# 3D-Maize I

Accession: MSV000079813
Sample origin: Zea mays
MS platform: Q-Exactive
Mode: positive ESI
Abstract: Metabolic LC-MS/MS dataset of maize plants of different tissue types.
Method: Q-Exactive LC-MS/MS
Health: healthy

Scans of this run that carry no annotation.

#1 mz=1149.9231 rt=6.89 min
ProductMz = 293.2106 317.2082 318.2116 573.4485 574.4517 575.4554 599.4641 600.4672 601.4705
Abundance = 2 18 4 83 30 3 100 41 4

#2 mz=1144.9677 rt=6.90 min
ProductMz = 81.0704 93.0703 121.1014 135.1168 137.0960 151.1117 277.2160 278.2193 295.2266 296.2299
Abundance = 4 5 5 4 4 4 60 11 100 19

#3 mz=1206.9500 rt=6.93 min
ProductMz = 315.1928 316.1960 317.2052 597.4493 598.4541 599.4637 600.4679 629.4744 630.4791 631.4888
Abundance = 100 29 10 22 12 44 22 18 13 11

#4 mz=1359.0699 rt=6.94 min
ProductMz = 113.0601 146.9818 184.0733 415.2821 695.5219 696.5247 708.5545 709.5559 782.5896 783.5925
Abundance = 9 6 32 15 100 45 17 7 92 44

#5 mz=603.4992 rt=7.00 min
ProductMz = 95.0871 177.1275 207.1051 263.1641 308.2943 315.1934 321.2399 323.1963 325.2117 603.4966
Abundance = 4 9 4 4 8 11 9 13 10 100

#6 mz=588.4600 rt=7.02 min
ProductMz = 81.0715 93.0712 95.0872 109.1026 277.2221 309.2479 331.2303 348.2508 349.2599 588.4601
Abundance = 5 2 4 3 6 2 2 8 2 100

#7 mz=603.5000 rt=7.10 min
ProductMz = 177.1274 207.1017 263.1636 315.1928 316.1965 321.2401 323.1953 325.2117 571.4323 603.4957
Abundance = 4 3 3 15 4 9 3 5 3 100

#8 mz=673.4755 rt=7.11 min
ProductMz = 85.0772 89.0610 102.0691 124.0816 144.0808 165.0932 390.3755 514.4639 532.4727 673.4841
Abundance = 5 4 5 3 100 6 3 11 52 40

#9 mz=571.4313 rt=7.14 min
ProductMz = 76.0407 81.0712 83.0868 95.0870 312.2587 315.1422 315.1929 316.1963 317.2104 554.5240
Abundance = 4 3 3 5 4 3 100 25 4 4

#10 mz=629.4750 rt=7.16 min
ProductMz = 151.1117 293.2108 315.1929 316.1963 319.2242 375.2502 474.3124 597.4490 598.4527 629.4722
Abundance = 10 8 100 24 11 5 4 16 8 4

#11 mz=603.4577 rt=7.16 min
ProductMz = 151.1118 177.1271 293.2109 315.1929 316.1963 571.4330 572.4362
Abundance = 10 3 7 100 23 15 7

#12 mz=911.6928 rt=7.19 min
ProductMz = 319.2237 335.2189 491.3328 531.3660 532.3693 599.4636 600.4691 631.4550 632.4582 911.6938
Abundance = 19 39 26 29 9 42 17 48 26 100

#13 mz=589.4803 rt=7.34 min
ProductMz = 81.0712 333.2040 333.2398 334.2425 589.4802
Abundance = 1 1 12 3 100

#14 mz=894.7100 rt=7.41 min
ProductMz = 105.0714 293.2158 317.2149 353.2294 564.4823 597.4603 599.4842 613.4515 614.4799 894.7079
Abundance = 12 9 13 14 7 8 4 5 13 100

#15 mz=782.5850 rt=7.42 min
ProductMz = 86.0970 113.0600 125.0000 184.0733 185.0768 415.2815 695.5217 696.5250 708.5533 782.5888
Abundance = 10 4 4 100 5 7 41 23 7 22

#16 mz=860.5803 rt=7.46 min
ProductMz = 104.9935 197.0828 792.5952 793.5995 794.6077
Abundance = 2 2 100 62 11

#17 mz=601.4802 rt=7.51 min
ProductMz = 81.0711 317.1563 317.2086 318.2122 601.4800
Abundance = 1 1 15 3 100

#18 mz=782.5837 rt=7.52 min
ProductMz = 86.0969 113.0600 124.9999 184.0733 185.0768 415.2815 695.5216 696.5249 708.5526 782.5882
Abundance = 12 4 6 100 5 6 34 19 6 19

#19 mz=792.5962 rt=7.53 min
ProductMz = 86.0979 105.0714 146.9839 184.0738 195.0057 236.1498 376.3242 482.3083 483.3230 792.5966
Abundance = 1 1 2 1 1 2 1 3 1 100

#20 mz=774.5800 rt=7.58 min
ProductMz = 124.0808 184.0737 236.1492 498.3801 639.4958 671.5235 687.5171 688.5201 689.4719 774.5866
Abundance = 11 25 40 11 17 14 100 43 46 58

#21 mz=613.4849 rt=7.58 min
ProductMz = 80.0554 95.0867 102.0686 124.0816 133.0871 146.0950 331.2276 373.2865 374.2392 613.4790
Abundance = 2 3 2 4 2 2 5 3 2 100

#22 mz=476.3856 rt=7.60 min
ProductMz = 435.3035 435.3595 436.3635 437.3760 453.3705 454.3723 476.3870
Abundance = 6 100 42 4 16 7 2

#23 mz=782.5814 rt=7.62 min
ProductMz = 86.0970 113.0600 124.9999 184.0733 185.0769 415.2815 695.5216 696.5252 708.5533 782.5875
Abundance = 12 2 6 100 5 3 19 10 3 11

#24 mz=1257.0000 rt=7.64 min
ProductMz = 639.4957 640.4006 640.4989 641.5029
Abundance = 100 3 68 15

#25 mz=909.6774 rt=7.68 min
ProductMz = 81.0712 317.2091 318.2152 333.2090 615.4581 616.4656 627.4242 628.4354 629.4520 909.6787
Abundance = 1 10 2 3 13 6 5 1 3 100

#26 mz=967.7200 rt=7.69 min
ProductMz = 79.0554 81.0714 89.0610 95.0873 105.0715 133.0868 353.2303 673.5168 687.4965 967.7224
Abundance = 8 11 5 12 20 7 19 11 11 100

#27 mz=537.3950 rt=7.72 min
ProductMz = 369.2079 537.3948
Abundance = 1 100

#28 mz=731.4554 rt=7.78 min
ProductMz = 134.9818 144.1019 184.0733 236.1491 452.3368 470.3475 472.3626 480.3680 498.3787 621.4852
Abundance = 7 17 41 100 16 35 7 10 16 6

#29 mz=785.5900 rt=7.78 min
ProductMz = 86.0970 125.0000 184.0733 185.0768 186.0777
Abundance = 11 6 100 11 4

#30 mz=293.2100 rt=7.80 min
ProductMz = 81.0713 84.9603 95.0507 151.1118 172.0968 177.1300 230.8735 270.8734 288.8786 293.2120
Abundance = 9 13 9 100 10 11 18 9 11 22

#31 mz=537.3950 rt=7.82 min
ProductMz = 81.0713 86.0978 95.0866 109.1023 123.1182 338.8462 475.1161 478.3409 502.3367 537.3947
Abundance = 3 2 1 1 1 1 2 1 1 100

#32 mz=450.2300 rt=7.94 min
ProductMz = 90.9781 111.0455 155.0703 156.0753 173.0836 217.1104 389.1863 433.2069 434.2109 442.0399
Abundance = 17 7 100 8 20 15 16 68 27 4

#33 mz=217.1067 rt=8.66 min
ProductMz = 87.0455 101.0612 111.0444 129.0547 155.0703 157.0282 158.0812 173.0810 194.9434 217.1060
Abundance = 18 16 36 21 93 34 29 48 100 88

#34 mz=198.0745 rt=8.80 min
ProductMz = 100.0761 125.0042 128.9509 130.0864 135.9454 140.0705 146.9633 153.9579 158.9614 174.9856
Abundance = 23 26 83 100 31 54 69 30 28 24

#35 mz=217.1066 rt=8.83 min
ProductMz = 87.0447 111.0457 129.0567 155.0702 157.0282 158.0835 173.0811 194.9437 195.9465 217.1059
Abundance = 25 31 16 76 23 28 40 100 12 83

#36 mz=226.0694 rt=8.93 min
ProductMz = 86.0613 90.9772 155.0595 158.0812 159.0865 163.9427 170.0831 181.9525 184.9714 208.0629
Abundance = 6 34 4 100 11 13 11 6 6 5
